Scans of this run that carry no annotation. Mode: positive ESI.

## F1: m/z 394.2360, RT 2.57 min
(376.2620 : 100)|(150.0829 : 17)|(377.2527 : 16)|(138.0568 : 15)|(358.2585 : 15)|(107.0623 : 12)|(313.1054 : 12)|(144.0738 : 11)|(224.1009 : 10)|(232.0446 : 10)

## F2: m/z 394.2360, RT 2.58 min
(376.2498 : 100)|(376.2760 : 80)|(358.2626 : 74)|(358.2471 : 47)|(273.0803 : 46)|(146.0570 : 41)|(279.1507 : 41)|(234.1066 : 40)|(149.0670 : 37)|(314.1088 : 37)

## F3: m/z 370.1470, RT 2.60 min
(194.1199 : 100)|(310.1413 : 33)|(112.0415 : 28)|(222.0792 : 25)|(126.0940 : 23)|(111.0602 : 21)|(210.0612 : 21)|(213.0991 : 20)|(285.9958 : 20)|(85.0460 : 19)

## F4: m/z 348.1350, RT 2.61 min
(201.0729 : 100)|(126.0542 : 83)|(126.0628 : 80)|(201.0630 : 64)|(330.1507 : 58)|(330.1668 : 58)|(286.1682 : 48)|(268.1547 : 45)|(97.0341 : 44)|(197.0739 : 39)

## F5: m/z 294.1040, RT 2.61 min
(120.0821 : 100)|(120.0878 : 38)|(189.1100 : 20)|(156.1282 : 15)|(132.0802 : 14)|(166.0419 : 14)|(189.0643 : 14)|(252.1219 : 14)|(147.0423 : 13)|(130.0130 : 13)

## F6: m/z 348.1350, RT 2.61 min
(126.0555 : 100)|(201.0667 : 92)|(199.0587 : 32)|(197.0768 : 29)|(126.0640 : 28)|(268.1580 : 27)|(244.1587 : 23)|(108.0438 : 21)|(330.1665 : 19)|(98.0619 : 18)

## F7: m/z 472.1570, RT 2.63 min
(310.1306 : 100)|(311.1338 : 21)|(311.2130 : 11)|(221.0873 : 10)|(310.1099 : 10)|(292.1118 : 9)|(437.1674 : 9)|(454.1889 : 9)|(292.1319 : 7)|(84.0510 : 7)

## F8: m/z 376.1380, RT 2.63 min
(136.0835 : 100)|(217.0928 : 97)|(327.1024 : 81)|(288.1847 : 76)|(358.2494 : 70)|(319.1475 : 67)|(86.0986 : 66)|(289.1218 : 66)|(319.1348 : 65)|(110.0759 : 64)

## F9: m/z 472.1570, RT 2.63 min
(310.1224 : 100)|(310.1366 : 72)|(221.0831 : 27)|(385.2285 : 21)|(372.3016 : 18)|(311.1028 : 17)|(372.3136 : 17)|(226.0957 : 16)|(285.0732 : 15)|(212.0681 : 15)

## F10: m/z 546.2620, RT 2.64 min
(336.0573 : 100)|(352.1350 : 82)|(413.2036 : 76)|(175.1225 : 69)|(239.1359 : 69)|(195.0758 : 67)|(180.0847 : 63)|(273.1244 : 63)|(488.7042 : 53)|(185.1754 : 52)

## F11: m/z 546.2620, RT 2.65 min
(175.1230 : 100)|(413.1975 : 53)|(245.0973 : 45)|(374.3608 : 45)|(175.1135 : 44)|(324.0726 : 43)|(425.1298 : 40)|(336.1341 : 39)|(273.1257 : 37)|(444.2018 : 36)

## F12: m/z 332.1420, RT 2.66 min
(195.0765 : 100)|(138.0579 : 38)|(148.0723 : 28)|(124.9992 : 26)|(129.0648 : 21)|(156.0682 : 21)|(86.1008 : 21)|(86.0958 : 21)|(287.0938 : 18)|(155.0872 : 17)

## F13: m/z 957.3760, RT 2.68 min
(479.1922 : 100)|(682.2650 : 35)|(204.0869 : 31)|(222.1050 : 18)|(682.2985 : 17)|(480.1895 : 16)|(276.1115 : 14)|(503.2171 : 14)|(204.0962 : 11)|(436.1661 : 8)

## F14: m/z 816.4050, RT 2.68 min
(816.4116 : 100)|(498.2125 : 3)|(772.4312 : 3)|(809.2953 : 2)|(539.1410 : 2)|(645.2427 : 2)|(799.1848 : 2)|(268.1249 : 2)|(799.2812 : 2)|(356.1110 : 2)

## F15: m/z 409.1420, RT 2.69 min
(392.2556 : 100)|(374.2458 : 49)|(127.0102 : 45)|(350.1030 : 41)|(236.0689 : 37)|(172.0948 : 32)|(198.1544 : 32)|(349.1849 : 31)|(185.1000 : 31)|(184.0730 : 30)

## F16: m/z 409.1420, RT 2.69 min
(392.2548 : 100)|(374.2433 : 62)|(391.1777 : 61)|(235.0788 : 47)|(277.0940 : 29)|(102.0613 : 27)|(379.1284 : 27)|(304.1505 : 26)|(125.1044 : 25)|(129.1074 : 25)

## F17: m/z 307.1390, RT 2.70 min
(215.1396 : 100)|(84.0817 : 97)|(169.1337 : 45)|(141.1426 : 20)|(243.1747 : 19)|(84.0474 : 13)|(216.1464 : 12)|(147.0424 : 7)|(174.0668 : 5)|(198.1236 : 5)

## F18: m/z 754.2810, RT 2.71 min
(276.1090 : 100)|(479.1867 : 19)|(277.1165 : 12)|(138.0554 : 11)|(186.0835 : 8)|(168.0628 : 6)|(204.0870 : 5)|(186.0730 : 5)|(480.1910 : 4)|(277.1064 : 4)

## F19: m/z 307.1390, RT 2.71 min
(215.1380 : 100)|(84.0820 : 86)|(169.1344 : 42)|(243.1708 : 27)|(141.1391 : 13)|(174.0527 : 12)|(84.0467 : 12)|(174.0622 : 8)|(216.1399 : 8)|(84.0407 : 7)

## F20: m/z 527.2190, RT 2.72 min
(227.1174 : 100)|(110.0729 : 49)|(209.0973 : 12)|(326.1941 : 12)|(379.1808 : 11)|(129.1131 : 10)|(237.1406 : 10)|(345.0786 : 10)|(385.1229 : 10)|(110.0804 : 8)

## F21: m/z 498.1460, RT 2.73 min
(369.1306 : 100)|(498.1434 : 55)|(140.0757 : 43)|(239.1504 : 43)|(401.7275 : 38)|(351.1249 : 29)|(479.3004 : 28)|(173.0830 : 25)|(208.1164 : 23)|(370.1432 : 23)

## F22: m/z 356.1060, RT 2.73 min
(292.1198 : 100)|(274.1064 : 56)|(103.0561 : 39)|(132.0838 : 39)|(120.0872 : 37)|(130.0643 : 35)|(242.0884 : 34)|(120.0766 : 33)|(224.0940 : 33)|(320.1180 : 31)

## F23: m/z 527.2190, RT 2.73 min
(227.1147 : 100)|(110.0706 : 42)|(209.1085 : 24)|(237.1304 : 23)|(110.0796 : 21)|(438.2150 : 17)|(104.1059 : 16)|(260.2046 : 15)|(281.0580 : 13)|(420.1855 : 12)

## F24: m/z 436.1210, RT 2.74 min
(260.0913 : 100)|(242.0814 : 87)|(155.0462 : 74)|(214.0897 : 66)|(260.1012 : 40)|(162.0918 : 36)|(273.0871 : 33)|(320.1231 : 31)|(248.0919 : 27)|(130.0672 : 24)

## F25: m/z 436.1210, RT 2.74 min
(242.0857 : 100)|(260.0884 : 77)|(155.0431 : 67)|(214.0868 : 64)|(242.0744 : 49)|(260.1029 : 38)|(120.0814 : 37)|(273.0887 : 36)|(198.0978 : 27)|(376.1298 : 27)

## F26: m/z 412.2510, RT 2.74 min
(394.2667 : 100)|(136.0618 : 79)|(162.0355 : 65)|(394.2856 : 57)|(110.0746 : 34)|(350.1521 : 34)|(376.2540 : 25)|(137.0172 : 24)|(162.0420 : 24)|(70.0669 : 23)

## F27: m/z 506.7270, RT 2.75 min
(141.1044 : 100)|(229.0697 : 58)|(471.2471 : 40)|(471.2302 : 40)|(70.0633 : 31)|(147.1154 : 29)|(471.7307 : 25)|(456.1694 : 21)|(422.7190 : 19)|(229.0617 : 16)

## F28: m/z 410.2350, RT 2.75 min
(392.2554 : 100)|(282.1519 : 17)|(328.1404 : 17)|(115.0050 : 16)|(251.1157 : 13)|(374.2521 : 13)|(235.1119 : 12)|(96.9951 : 11)|(156.0845 : 11)|(278.1350 : 11)

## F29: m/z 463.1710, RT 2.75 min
(142.0848 : 100)|(142.0919 : 84)|(188.1179 : 25)|(104.1114 : 22)|(287.1576 : 22)|(199.0768 : 21)|(422.1075 : 20)|(361.1133 : 19)|(325.0831 : 17)|(345.0333 : 17)

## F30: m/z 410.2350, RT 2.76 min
(392.2540 : 100)|(393.2558 : 51)|(374.2510 : 21)|(393.2405 : 17)|(130.1051 : 16)|(375.2329 : 13)|(120.0825 : 13)|(155.1164 : 12)|(285.1790 : 12)|(233.0684 : 11)

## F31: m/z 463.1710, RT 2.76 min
(142.0859 : 100)|(226.0116 : 23)|(142.0775 : 17)|(259.0633 : 14)|(153.0675 : 14)|(275.0649 : 12)|(283.0683 : 11)|(207.0999 : 11)|(199.0741 : 11)|(402.1086 : 10)

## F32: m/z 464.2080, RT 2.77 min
(142.0865 : 100)|(344.1098 : 75)|(226.0141 : 61)|(268.0387 : 59)|(147.1205 : 53)|(303.0631 : 49)|(325.0924 : 48)|(323.1686 : 46)|(359.0860 : 41)|(420.7245 : 40)

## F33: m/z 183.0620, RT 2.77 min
(115.0536 : 100)|(142.0658 : 40)|(116.0509 : 31)|(140.0489 : 21)|(142.0760 : 7)|(129.0683 : 3)|(140.0584 : 3)|(165.1074 : 3)|(100.9620 : 3)|(137.0796 : 3)

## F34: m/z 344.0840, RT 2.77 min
(121.0881 : 100)|(329.0607 : 76)|(344.0807 : 26)|(329.0450 : 26)|(213.1270 : 17)|(149.0303 : 17)|(154.0606 : 16)|(270.1171 : 15)|(121.0982 : 14)|(255.0907 : 14)

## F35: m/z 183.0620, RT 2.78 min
(115.0539 : 100)|(142.0670 : 44)|(116.0583 : 32)|(140.0485 : 27)|(115.0632 : 25)|(116.0481 : 16)|(140.0581 : 11)|(141.0663 : 8)|(129.0437 : 6)|(91.0561 : 6)

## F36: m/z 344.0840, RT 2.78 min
(121.0905 : 100)|(329.0547 : 52)|(104.1123 : 17)|(330.0570 : 16)|(86.1033 : 15)|(301.0611 : 14)|(152.0726 : 13)|(120.0816 : 11)|(185.0737 : 10)|(284.0945 : 10)

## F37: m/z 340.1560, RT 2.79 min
(294.1824 : 100)|(276.1729 : 38)|(83.0610 : 31)|(258.1592 : 29)|(110.0708 : 25)|(110.0424 : 21)|(242.0886 : 17)|(110.0757 : 16)|(121.0622 : 14)|(83.0667 : 13)

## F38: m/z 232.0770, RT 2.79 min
(99.0082 : 100)|(148.0365 : 31)|(159.0811 : 29)|(173.0651 : 27)|(158.1011 : 22)|(202.0905 : 20)|(91.0601 : 19)|(186.0955 : 17)|(110.9793 : 14)|(122.9788 : 14)

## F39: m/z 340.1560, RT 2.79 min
(294.1829 : 100)|(276.1712 : 52)|(110.0750 : 22)|(258.1551 : 17)|(259.1447 : 17)|(95.0655 : 16)|(95.0574 : 14)|(295.1875 : 12)|(276.1870 : 12)|(295.0425 : 11)

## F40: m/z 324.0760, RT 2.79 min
(289.1276 : 100)|(220.1553 : 91)|(112.1127 : 81)|(110.0682 : 79)|(121.0303 : 74)|(156.1066 : 73)|(236.0841 : 73)|(214.0397 : 71)|(307.0275 : 69)|(166.0615 : 63)

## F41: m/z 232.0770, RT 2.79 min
(99.0084 : 100)|(159.1017 : 42)|(162.0510 : 23)|(148.0431 : 19)|(198.0694 : 16)|(98.0396 : 13)|(162.0388 : 13)|(190.0366 : 13)|(103.0565 : 13)|(192.0246 : 12)

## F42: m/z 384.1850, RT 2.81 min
(338.2049 : 100)|(281.1035 : 47)|(110.0749 : 33)|(110.0684 : 27)|(156.0807 : 24)|(197.1116 : 22)|(282.0913 : 22)|(349.1839 : 20)|(295.0363 : 19)|(248.0739 : 19)

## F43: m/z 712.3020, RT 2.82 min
(448.2249 : 100)|(490.2382 : 86)|(316.1926 : 45)|(712.3046 : 32)|(580.2651 : 32)|(638.8112 : 31)|(449.2287 : 28)|(448.2470 : 28)|(363.1647 : 22)|(358.1980 : 20)

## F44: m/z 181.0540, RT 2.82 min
(140.0496 : 100)|(140.0575 : 39)|(127.0612 : 35)|(98.9662 : 27)|(128.0484 : 24)|(129.0508 : 21)|(122.0665 : 18)|(155.0665 : 18)|(134.1032 : 18)|(155.0755 : 17)

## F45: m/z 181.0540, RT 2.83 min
(140.0509 : 100)|(141.0534 : 29)|(122.0690 : 19)|(154.0638 : 18)|(124.1127 : 16)|(152.0665 : 14)|(79.0535 : 12)|(154.0750 : 12)|(98.9687 : 11)|(95.0562 : 10)

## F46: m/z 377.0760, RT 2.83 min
(241.1022 : 100)|(215.1234 : 89)|(201.1071 : 44)|(269.0992 : 20)|(245.0959 : 14)|(129.0499 : 11)|(225.1057 : 9)|(195.0816 : 9)|(270.1048 : 6)|(171.0679 : 5)

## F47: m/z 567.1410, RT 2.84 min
(391.0899 : 100)|(329.0894 : 94)|(331.0700 : 87)|(215.0234 : 65)|(275.0468 : 50)|(329.1063 : 36)|(392.0956 : 20)|(373.0881 : 17)|(267.1023 : 16)|(136.0836 : 15)

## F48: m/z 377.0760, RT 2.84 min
(241.1025 : 100)|(215.1222 : 71)|(201.1077 : 32)|(259.1174 : 9)|(195.0817 : 8)|(269.0984 : 8)|(129.0523 : 7)|(245.0980 : 6)|(216.1297 : 6)|(216.1164 : 5)

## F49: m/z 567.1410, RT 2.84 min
(275.0474 : 100)|(331.0668 : 94)|(391.0942 : 76)|(329.0853 : 76)|(215.0234 : 67)|(329.0984 : 65)|(391.1137 : 46)|(215.0326 : 37)|(331.0795 : 36)|(269.0728 : 33)

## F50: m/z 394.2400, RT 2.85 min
(376.2619 : 100)|(358.2491 : 37)|(120.0835 : 15)|(359.2542 : 7)|(270.1519 : 6)|(349.1168 : 6)|(220.0519 : 5)|(306.1991 : 5)|(176.1474 : 5)|(256.0867 : 5)

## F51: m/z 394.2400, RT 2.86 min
(376.2611 : 100)|(120.0825 : 19)|(377.2743 : 17)|(358.2411 : 16)|(358.2564 : 13)|(314.2585 : 9)|(233.1681 : 7)|(377.2536 : 6)|(359.2356 : 6)|(155.1126 : 6)

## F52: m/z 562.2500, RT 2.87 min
(325.0941 : 100)|(243.1383 : 72)|(259.0714 : 53)|(282.0921 : 48)|(325.1066 : 40)|(215.1362 : 38)|(221.0794 : 30)|(342.2168 : 28)|(201.0628 : 21)|(446.1497 : 21)

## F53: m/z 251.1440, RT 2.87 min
(105.0361 : 100)|(105.0293 : 57)|(162.0915 : 53)|(233.1149 : 13)|(164.0829 : 11)|(133.1000 : 10)|(117.0711 : 9)|(233.1266 : 8)|(147.0780 : 8)|(234.1491 : 8)

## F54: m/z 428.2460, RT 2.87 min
(410.2671 : 100)|(411.2634 : 38)|(325.1016 : 30)|(411.2467 : 29)|(340.1932 : 28)|(411.2786 : 24)|(350.1589 : 23)|(254.0961 : 20)|(123.0931 : 19)|(282.0896 : 18)

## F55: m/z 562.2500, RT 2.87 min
(325.0937 : 100)|(259.0738 : 81)|(243.1309 : 42)|(215.1360 : 31)|(428.1198 : 28)|(446.1345 : 27)|(215.1045 : 26)|(259.0850 : 21)|(221.0827 : 20)|(244.1488 : 19)

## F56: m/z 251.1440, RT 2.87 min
(105.0335 : 100)|(162.0881 : 40)|(105.0403 : 22)|(233.1124 : 11)|(154.0710 : 7)|(120.0850 : 7)|(163.1292 : 6)|(233.1258 : 6)|(134.0610 : 6)|(103.0571 : 5)

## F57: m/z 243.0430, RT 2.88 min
(169.0788 : 100)|(142.0709 : 48)|(199.0882 : 33)|(149.0268 : 31)|(144.0739 : 29)|(169.0659 : 28)|(153.0370 : 25)|(197.0703 : 24)|(215.0713 : 24)|(123.0978 : 23)

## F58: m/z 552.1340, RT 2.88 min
(431.1334 : 100)|(269.0824 : 89)|(432.1332 : 24)|(391.1539 : 21)|(318.0793 : 14)|(235.0769 : 14)|(353.1633 : 13)|(243.0916 : 13)|(522.2510 : 13)|(131.0479 : 13)

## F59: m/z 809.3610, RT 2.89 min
(413.2377 : 100)|(545.2744 : 76)|(545.2968 : 53)|(677.3287 : 33)|(245.1502 : 25)|(641.2803 : 23)|(377.1872 : 22)|(642.2810 : 18)|(587.2986 : 17)|(787.3630 : 15)

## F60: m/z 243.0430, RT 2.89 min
(169.0770 : 100)|(215.0706 : 25)|(144.0788 : 23)|(171.0922 : 23)|(197.0718 : 23)|(170.0785 : 20)|(115.0619 : 16)|(115.0538 : 16)|(127.0533 : 13)|(142.0705 : 12)

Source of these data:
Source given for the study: cover crops
Preparation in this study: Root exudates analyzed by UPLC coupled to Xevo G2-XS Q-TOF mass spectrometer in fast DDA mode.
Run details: material: root exudate
Project: CoverCrop RootExudates LCMS/MS DDA
